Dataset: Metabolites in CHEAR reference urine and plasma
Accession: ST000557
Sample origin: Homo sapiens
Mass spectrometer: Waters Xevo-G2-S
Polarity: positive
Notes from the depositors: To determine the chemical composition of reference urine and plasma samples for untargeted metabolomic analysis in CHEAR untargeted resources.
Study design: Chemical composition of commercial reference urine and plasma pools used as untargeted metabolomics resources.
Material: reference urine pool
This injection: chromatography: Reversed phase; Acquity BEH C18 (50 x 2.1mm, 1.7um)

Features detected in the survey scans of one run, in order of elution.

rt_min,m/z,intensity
0.74,230.143,1.3e2
0.76,171.995,3.0e2
0.76,303.885,2.7e2
0.76,257.939,2.4e2
0.76,111.020,1.4e2
0.78,242.976,2.6e2
0.78,158.008,2.3e2
0.78,585.057,1.2e2
0.79,279.095,5.1e2
0.79,186.016,2.8e2
0.79,167.002,2.7e2
0.79,229.169,2.4e2
0.79,171.986,1.4e2
0.83,151.063,5.0e2
0.83,177.954,3.6e2
0.83,174.125,3.5e2
0.83,312.005,3.2e2
0.84,194.117,3.9e2
0.84,151.054,2.1e2
0.86,229.137,3.8e2
0.86,237.045,3.5e2
0.86,158.003,3.5e2
0.86,257.934,2.0e2
0.86,223.964,2.0e2
0.88,238.935,3.9e2
0.88,224.125,2.8e2
0.88,181.079,7.3e1
0.89,138.989,3.1e2
0.89,118.091,2.3e2
0.89,230.154,2.2e2
0.89,274.030,2.0e2
0.91,279.089,4.4e2
0.91,293.856,1.2e2
0.93,205.958,4.0e2
0.93,184.959,1.5e2
0.94,171.153,1.9e2
0.94,179.012,1.9e2
0.94,259.025,1.8e2
0.97,236.935,5.1e2
0.97,98.980,4.1e2
